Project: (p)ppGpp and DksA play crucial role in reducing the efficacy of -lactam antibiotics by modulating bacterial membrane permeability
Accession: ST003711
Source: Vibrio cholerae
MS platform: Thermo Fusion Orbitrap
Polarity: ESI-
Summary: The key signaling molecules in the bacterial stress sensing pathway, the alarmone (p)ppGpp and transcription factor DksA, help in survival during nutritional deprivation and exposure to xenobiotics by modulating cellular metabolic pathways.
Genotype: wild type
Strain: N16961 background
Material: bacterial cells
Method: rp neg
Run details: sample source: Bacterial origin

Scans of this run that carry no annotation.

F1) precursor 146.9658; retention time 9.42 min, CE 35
(61.9881 1000)

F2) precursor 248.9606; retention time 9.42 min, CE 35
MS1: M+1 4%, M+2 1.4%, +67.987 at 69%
(136.9094 43)
(112.9853 1000)
(92.9194 62)

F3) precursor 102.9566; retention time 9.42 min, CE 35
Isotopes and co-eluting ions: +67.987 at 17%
(82.0130 804)
(81.7234 1000)
(64.9796 872)
(64.6889 753)
(61.6782 771)
(57.9126 716)
(54.7113 815)

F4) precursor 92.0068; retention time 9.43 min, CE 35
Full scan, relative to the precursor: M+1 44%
(87.0232 739)
(63.3056 787)
(62.2484 1000)
(59.2515 844)

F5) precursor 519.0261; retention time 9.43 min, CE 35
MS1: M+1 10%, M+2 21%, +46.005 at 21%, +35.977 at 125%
(427.2361 87)
(414.9809 208)
(402.4339 82)
(398.9892 115)
(395.0091 325)
(394.9744 274)
(375.0050 500)
(366.9801 104)
(354.9987 798)
(350.9858 88)
(342.9818 73)
(334.9925 1000)
(328.9833 646)
(314.9860 867)
(305.0015 180)
(284.9956 186)
(278.9859 127)
(266.9859 137)
(264.9898 93)
(256.9833 78)
(228.9890 89)
(228.8849 72)
(210.7859 69)
(204.9886 87)
(169.1998 73)
(131.8891 75)
(84.0261 70)
(78.9586 82)
(61.9879 266)

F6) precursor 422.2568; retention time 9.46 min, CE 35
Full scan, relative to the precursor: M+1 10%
(377.2536 46)
(376.2508 1000)
(375.2481 432)
(374.2449 156)
(298.9922 66)
(278.9861 67)

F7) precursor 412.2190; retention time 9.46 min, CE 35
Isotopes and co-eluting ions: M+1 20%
(392.9757 688)
(374.2456 546)
(360.7835 307)
(352.9839 421)
(284.9958 398)
(266.9857 617)
(242.9862 554)
(240.9893 445)
(228.9900 388)
(192.9888 336)
(168.9888 521)
(118.9920 1000)
(112.9850 283)
(105.8773 267)
(82.1043 282)
(61.9879 610)

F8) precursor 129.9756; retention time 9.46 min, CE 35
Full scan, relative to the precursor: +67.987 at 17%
(61.9881 1000)

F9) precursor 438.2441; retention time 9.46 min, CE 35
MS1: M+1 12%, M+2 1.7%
(378.9800 31)
(61.9881 1000)

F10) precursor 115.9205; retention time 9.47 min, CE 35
(115.9205 599)
(99.9255 1000)
(72.1657 129)
(62.6344 109)
(61.7414 104)
(59.1765 124)
(53.8869 141)
(51.7423 107)

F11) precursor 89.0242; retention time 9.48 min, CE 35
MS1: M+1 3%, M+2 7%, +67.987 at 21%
(89.0242 1000)
(86.3229 109)
(75.5907 118)
(71.6823 134)
(70.0752 126)
(63.7993 129)
(63.5292 108)
(51.5625 105)

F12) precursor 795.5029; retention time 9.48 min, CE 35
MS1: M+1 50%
(374.2446 1000)

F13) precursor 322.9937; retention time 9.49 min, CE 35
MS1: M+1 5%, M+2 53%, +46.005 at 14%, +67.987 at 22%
(302.9877 262)
(282.9809 1000)
(262.9940 197)
(254.9860 514)
(219.0045 188)
(216.9890 924)
(198.9984 258)
(192.9888 234)
(178.9920 314)
(166.9923 180)
(154.9921 340)
(153.8862 135)
(140.0087 147)
(119.9466 585)
(102.9563 212)
(96.9598 186)
(92.9953 238)
(61.9879 446)

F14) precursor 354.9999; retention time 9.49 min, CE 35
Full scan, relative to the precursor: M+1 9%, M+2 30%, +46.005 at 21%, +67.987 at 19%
(355.0005 282)
(314.9865 890)
(311.3218 210)
(294.9812 1000)
(289.9456 185)
(286.9932 239)
(269.0021 177)
(266.9861 932)
(248.9953 342)
(244.9852 240)
(241.0216 149)
(231.0044 498)
(228.9889 757)
(225.1761 165)
(216.9885 177)
(210.9985 354)
(206.9891 208)
(204.9893 525)
(190.9925 257)
(188.9191 160)
(178.9927 220)
(154.9921 312)

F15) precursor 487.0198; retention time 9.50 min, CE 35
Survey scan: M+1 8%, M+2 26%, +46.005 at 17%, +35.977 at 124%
(411.9634 58)
(405.4154 52)
(402.9793 79)
(386.9865 72)
(383.0109 122)
(382.9751 146)
(366.9822 52)
(363.0051 437)
(359.0794 51)
(342.9982 651)
(340.9832 112)
(338.9876 52)
(336.9882 62)
(322.9924 1000)
(318.9805 93)
(316.9830 282)
(302.9859 721)
(300.9902 59)
(290.9867 73)
(278.9868 57)
(266.9859 291)
(264.9908 52)
(254.9858 57)
(252.9896 51)
(232.9846 48)
(228.9898 99)
(204.9895 84)
(182.9867 58)
(168.8034 61)
(146.9655 115)
(129.1712 48)
(112.9853 76)
(110.9754 104)
(110.0043 45)
(106.0086 54)
(61.9881 228)

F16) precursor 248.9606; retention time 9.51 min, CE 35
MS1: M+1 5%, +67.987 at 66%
(136.9094 38)
(112.9854 1000)
(92.9196 42)

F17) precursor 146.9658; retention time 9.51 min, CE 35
(61.9881 1000)

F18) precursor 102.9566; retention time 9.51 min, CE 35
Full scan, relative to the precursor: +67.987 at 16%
(97.9212 917)
(96.4363 1000)
(67.5122 866)
(64.6889 971)
(52.2479 938)

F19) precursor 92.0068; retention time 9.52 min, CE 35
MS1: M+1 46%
(85.8898 801)
(70.0115 769)
(69.0325 802)
(59.9241 1000)
(55.0055 826)

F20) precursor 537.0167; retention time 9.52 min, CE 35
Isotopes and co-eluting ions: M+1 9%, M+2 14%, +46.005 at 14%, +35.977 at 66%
(456.9943 71)
(450.7528 52)
(436.9819 54)
(433.0088 105)
(416.9794 83)
(413.0018 418)
(393.0182 53)
(392.9952 526)
(391.0013 80)
(388.9818 52)
(372.9889 901)
(369.9165 48)
(366.9803 153)
(352.9828 1000)
(350.9875 74)
(340.9819 53)
(330.9814 63)
(322.9917 163)
(316.9826 96)
(302.9861 213)
(266.9861 73)
(264.9902 56)
(260.9980 50)
(254.9872 71)
(252.9898 59)
(216.9902 44)
(204.9889 92)
(174.9562 48)
(159.1009 47)
(154.9925 48)
(129.9752 208)
(119.8351 50)
(112.9851 114)
(61.9881 281)
(61.9370 47)

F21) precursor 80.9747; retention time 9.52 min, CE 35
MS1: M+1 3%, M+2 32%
(71.5154 1000)
(69.1367 869)
(61.8485 801)
(60.2705 815)
(58.7886 775)
(56.7965 874)
(50.2698 788)
(50.2374 953)

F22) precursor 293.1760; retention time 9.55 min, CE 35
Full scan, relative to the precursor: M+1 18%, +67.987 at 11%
(293.1763 32)
(236.1053 601)
(222.1579 34)
(221.1546 1000)
(220.1468 484)
(205.1232 77)
(192.1153 63)
(177.0919 47)
(71.0136 54)

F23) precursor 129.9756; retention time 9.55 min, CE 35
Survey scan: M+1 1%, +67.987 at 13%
(61.9881 1000)

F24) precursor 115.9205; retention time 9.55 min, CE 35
(115.9206 662)
(113.0269 135)
(107.9657 153)
(99.9255 1000)

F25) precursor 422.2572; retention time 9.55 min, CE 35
(402.9799 136)
(376.2507 312)
(375.2475 178)
(354.0885 105)
(342.9805 163)
(339.0047 166)
(322.9752 122)
(320.0571 318)
(318.9985 428)
(316.9830 215)
(315.8189 105)
(314.9878 180)
(298.9924 990)
(293.2715 100)
(292.9830 232)
(287.1710 117)
(278.9861 1000)
(266.9860 337)
(256.9838 122)
(242.9860 112)
(228.9895 153)
(196.9469 105)
(151.9227 105)
(150.9463 151)
(112.9852 111)
(92.9950 102)
(92.9278 129)
(79.9565 96)
(68.9954 102)
(61.9880 193)

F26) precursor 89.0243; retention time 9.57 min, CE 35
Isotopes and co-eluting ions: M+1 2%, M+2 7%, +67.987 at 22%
(89.0242 1000)
(58.2815 151)
(56.6624 153)
(54.3115 152)
(53.0796 153)

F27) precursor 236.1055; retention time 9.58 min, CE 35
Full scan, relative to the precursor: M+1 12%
(236.1049 687)
(218.2320 245)
(177.0916 487)
(146.9377 265)
(145.9305 717)
(101.9405 1000)
(60.9627 243)

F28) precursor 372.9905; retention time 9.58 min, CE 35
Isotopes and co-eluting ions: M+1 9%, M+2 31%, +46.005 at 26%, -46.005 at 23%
(352.9839 284)
(350.9736 81)
(332.9780 768)
(312.9911 114)
(304.9828 222)
(292.9850 143)
(286.9922 183)
(282.9809 258)
(269.0021 401)
(266.9861 1000)
(254.9855 146)
(248.9958 517)
(242.9859 167)
(228.9895 654)
(216.9890 336)
(206.9755 82)
(204.9893 223)
(192.9893 158)
(174.9557 133)
(154.9921 127)
(90.0225 81)
(61.9880 101)

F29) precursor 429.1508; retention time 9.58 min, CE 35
(426.4901 127)
(388.9826 276)
(368.9774 316)
(363.0975 130)
(361.1625 856)
(340.9836 177)
(328.9848 147)
(304.9831 191)
(293.1754 568)
(291.1999 119)
(284.9963 160)
(280.9839 154)
(258.0887 129)
(244.7642 115)
(236.1052 1000)
(221.1547 835)
(220.1465 322)
(204.9891 150)
(193.1591 163)
(178.9203 121)
(157.0114 212)
(118.9921 234)
(112.9852 419)
(89.0240 142)
(88.0832 104)
(68.9954 177)
(61.9880 188)

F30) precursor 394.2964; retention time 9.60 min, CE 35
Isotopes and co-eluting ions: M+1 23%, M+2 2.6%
(374.9864 176)
(354.9804 181)
(352.3366 97)
(330.9797 100)
(326.1880 354)
(314.9875 147)
(306.9813 93)
(290.9861 106)
(190.9284 717)
(174.9563 84)
(146.9384 1000)
(102.9485 766)
(61.9880 122)

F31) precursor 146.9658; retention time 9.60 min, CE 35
(61.9881 1000)

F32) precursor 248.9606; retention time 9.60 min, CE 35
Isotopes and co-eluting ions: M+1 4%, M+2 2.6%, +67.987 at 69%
(112.9854 1000)
(92.9195 64)

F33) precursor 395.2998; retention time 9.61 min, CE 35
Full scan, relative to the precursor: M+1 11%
(374.9859 97)
(354.9806 240)
(334.9757 134)
(311.1689 352)
(297.8768 98)
(202.9020 89)
(191.9461 490)
(190.9284 750)
(174.9557 121)
(168.9893 95)
(161.9913 106)
(146.9864 97)
(146.9384 1000)
(139.0217 92)
(102.9484 784)
(82.0254 93)
(61.9879 372)

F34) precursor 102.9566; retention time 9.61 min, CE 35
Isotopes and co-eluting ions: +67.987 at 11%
(96.6871 777)
(89.4539 866)
(82.3023 790)
(81.2947 769)
(75.3134 902)
(73.2595 1000)
(68.5647 993)
(67.8285 875)
(64.6912 813)
(63.1378 809)
(62.7377 748)
(62.6108 799)
(51.5091 771)

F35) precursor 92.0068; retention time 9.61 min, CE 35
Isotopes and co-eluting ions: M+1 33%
(89.0982 1000)
(84.2341 837)
(67.5494 846)
(67.5362 743)
(61.7689 963)
(52.4013 815)
(50.1550 751)

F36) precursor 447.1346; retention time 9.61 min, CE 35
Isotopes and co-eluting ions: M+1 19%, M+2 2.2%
(447.1341 1000)
(431.1025 8)
(417.1237 8)
(366.9813 5)
(347.0813 6)
(322.9924 6)
(311.1688 36)
(302.9859 5)
(242.9430 14)
(179.0116 17)
(175.9687 8)
(174.9558 56)
(158.9247 11)
(149.0006 84)
(146.9609 21)
(112.9852 9)
(96.9690 11)
(78.9588 91)
(68.9953 7)
(61.9879 8)

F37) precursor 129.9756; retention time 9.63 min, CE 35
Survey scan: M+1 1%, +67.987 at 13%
(61.9881 1000)

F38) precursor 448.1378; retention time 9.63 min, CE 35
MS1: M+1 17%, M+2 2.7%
(448.1375 1000)
(445.0746 29)
(368.9772 61)
(344.9787 35)
(340.9819 58)
(322.9926 48)
(312.1712 57)
(311.1691 33)
(304.9996 42)
(302.9861 43)
(284.9950 38)
(266.9869 40)
(246.1094 25)
(243.9557 32)
(240.9899 27)
(205.7820 25)
(175.9678 27)
(174.9562 43)
(149.0002 94)
(127.1030 33)
(112.9847 32)
(97.9042 24)
(92.9953 26)
(78.9588 154)
(61.9880 64)

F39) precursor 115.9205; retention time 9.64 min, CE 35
(115.9204 822)
(102.1733 137)
(99.9257 1000)
(60.0434 140)

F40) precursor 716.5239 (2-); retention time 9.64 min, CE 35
(716.5235 464)
(283.2642 370)
(281.2487 53)
(253.2172 1000)
